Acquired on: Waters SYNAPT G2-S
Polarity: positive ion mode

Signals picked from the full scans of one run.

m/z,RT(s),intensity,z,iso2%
138.967,62,1.9e2,-,-
193.929,63,5.3e2,-,-
100.951,63,4.3e2,-,-
98.965,63,4.1e2,-,-
230.890,63,3.9e2,-,-
96.965,63,3.1e2,-,-
95.967,63,3.0e2,-,-
116.926,63,1.7e2,-,-
219.051,63,1.7e2,-,-
195.119,63,1.1e2,-,-
126.964,63,9.0e1,-,-
136.916,66,1.5e2,-,-
173.074,67,5.0e2,-,-
118.080,67,4.3e2,-,-
131.077,67,2.8e2,-,-
429.251,67,2.8e2,-,-
177.126,67,1.7e2,-,-
131.998,67,1.4e2,-,-
140.062,69,2.8e2,-,-
192.158,69,2.0e2,-,-
143.955,69,1.8e2,-,-
138.982,69,1.4e2,-,-
180.944,70,1.4e2,-,-
133.059,70,1.3e2,-,-
284.293,70,1.2e2,-,-
194.114,70,7.6e2,-,-
171.146,70,5.5e2,-,-
115.001,70,1.9e2,-,-
140.961,71,5.6e2,-,-
127.975,71,4.6e2,-,-
136.926,71,4.6e2,-,-
317.050,71,1.9e2,-,-
285.243,71,1.6e2,-,-
112.046,71,1.2e2,-,-
155.982,71,1.1e2,-,-
174.125,71,8.7e1,-,-
193.926,72,2.5e2,-,-
192.155,72,2.4e2,-,-
141.930,72,2.1e2,-,-
142.956,73,2.0e2,-,-
156.956,73,1.6e2,-,-
90.969,73,1.4e2,-,-
302.081,73,8.7e1,-,-
214.140,74,2.1e2,-,-
152.975,74,1.9e2,-,-
282.905,74,1.3e2,-,-
120.005,75,2.0e2,-,-
170.974,76,8.7e2,-,-
125.980,76,3.6e2,-,-
114.978,76,1.3e2,-,-
114.960,78,2.6e2,-,-
132.000,78,1.8e2,-,-
178.118,78,1.4e2,-,-
191.916,78,1.1e2,-,-
170.092,79,3.2e2,-,-
141.978,79,3.0e2,-,-
136.917,79,1.3e2,-,-
114.086,79,2.5e2,-,-
179.060,80,1.8e2,-,-
229.142,80,1.8e2,-,-
107.043,80,9.8e1,-,-
126.982,81,3.5e2,-,-
301.081,81,3.2e2,-,-
101.958,81,1.9e2,-,-
197.124,81,1.5e2,-,-
177.955,81,1.7e2,-,-
98.964,82,1.8e2,-,-
158.093,82,1.4e2,-,-
301.077,83,4.7e2,-,-
212.916,83,1.6e2,-,-
219.054,84,3.8e2,-,-
177.123,84,1.8e2,-,-
124.951,84,1.5e2,-,-
260.937,85,1.5e2,-,-
122.054,86,2.5e2,-,-
272.879,86,2.3e2,-,-
145.031,86,2.8e2,-,-
149.017,87,3.7e2,-,-
197.127,87,2.3e2,-,-
96.966,87,1.6e2,-,-
136.916,87,1.4e2,-,-
214.914,88,5.0e2,-,-
138.968,88,4.1e2,-,-
111.963,88,3.1e2,-,-
219.935,88,2.0e2,-,-
214.918,89,3.5e2,-,-
105.027,89,2.1e2,-,-
114.963,89,2.0e2,-,-
86.011,89,1.4e2,-,-
152.975,91,1.6e2,-,-
141.980,91,1.5e2,-,-
193.926,92,3.2e2,-,-
116.970,92,3.0e2,-,-
137.982,92,2.8e2,-,-
285.241,92,1.9e2,-,-
140.064,93,2.4e2,-,-
170.091,93,2.3e2,-,-
429.250,93,2.0e2,-,-
177.954,93,1.3e2,-,-
154.978,94,3.5e2,-,-
413.273,94,2.8e2,-,-
173.075,95,4.3e2,-,-
136.927,95,3.3e2,-,-
293.110,96,2.3e2,-,-
138.958,96,1.8e2,-,-
284.296,97,4.8e2,-,-
163.033,97,2.1e2,-,-
284.234,97,2.0e2,-,-
116.023,97,2.0e2,-,-
232.941,97,1.4e2,-,-
218.106,97,2.8e2,-,-
156.957,97,1.4e2,-,-
199.178,98,2.4e2,-,-
114.964,98,1.7e2,-,-
136.070,98,1.5e2,-,-
178.986,98,7.4e1,-,-
114.959,99,2.1e2,-,-
96.965,99,1.8e2,-,-
135.075,99,1.5e2,-,-
86.946,99,1.3e2,-,-
281.103,99,1.2e2,-,-
195.998,99,7.9e1,-,-
194.115,100,5.1e2,-,-
142.956,100,2.7e2,-,-
138.982,100,1.4e2,-,-
184.990,100,5.3e2,-,-
104.002,100,5.2e2,-,-
120.006,100,3.3e2,-,-
133.922,100,2.1e2,-,-
142.958,100,1.6e2,-,-
157.082,101,3.6e2,-,-
209.980,101,1.7e2,-,-
161.008,105,4.6e2,-,-
197.124,105,1.8e2,-,-
179.058,105,1.1e2,-,-
219.055,105,3.5e2,-,-
200.144,105,2.8e2,-,-
166.955,105,2.8e2,-,-
140.955,105,2.7e2,-,-
187.000,105,2.0e2,-,-
96.931,105,1.5e2,-,-
173.076,106,2.8e2,-,-
229.140,106,2.2e2,-,-
219.172,106,2.0e2,-,-
110.002,106,1.7e2,-,-
210.110,106,1.4e2,-,-
186.918,106,1.4e2,-,-
136.915,107,2.8e2,-,-
177.123,107,2.7e2,-,-
317.051,107,2.3e2,-,-
194.952,107,1.8e2,-,-
102.007,108,3.4e2,-,-
176.981,108,2.9e2,-,-
272.881,108,2.6e2,-,-
172.147,108,1.6e2,-,-
413.271,108,1.1e2,-,-
219.052,108,2.5e2,-,-
187.124,108,2.5e2,-,-
89.065,109,1.7e2,-,-
183.094,109,1.5e2,-,-
194.116,110,4.2e2,-,-
250.119,110,1.8e2,-,-
121.023,110,1.3e2,-,-
131.925,110,3.2e2,-,-
192.155,110,3.2e2,-,-
139.983,111,7.8e2,-,-
209.978,111,1.5e2,-,-
109.963,111,1.4e2,-,-
230.889,111,3.9e2,-,-
177.943,111,1.4e2,-,-
192.160,111,1.4e2,-,-
135.038,111,1.2e2,-,-
171.146,112,4.0e2,-,-
161.093,112,3.5e2,-,-
131.076,112,2.9e2,-,-
138.961,112,2.7e2,-,-
120.005,112,2.3e2,-,-
114.084,112,2.0e2,-,-
171.973,112,1.6e2,-,-
161.006,113,2.5e2,-,-
179.060,113,2.0e2,-,-
112.962,113,1.8e2,-,-
78.978,113,1.6e2,-,-
126.982,114,1.9e2,-,-
133.922,114,1.9e2,-,-
98.980,114,1.5e2,-,-
116.924,114,1.0e2,-,-
200.143,116,4.2e2,-,-
122.054,116,2.5e2,-,-
192.145,116,1.0e2,-,-
147.074,116,7.2e1,-,-
284.237,116,7.4e2,-,-
91.047,116,1.7e2,-,-
183.110,118,4.9e2,-,-
144.988,118,4.6e2,-,-
113.016,118,1.5e2,-,-
176.982,119,2.8e2,-,-
95.967,119,2.6e2,-,-
139.958,119,2.3e2,-,-
98.964,119,2.1e2,-,-
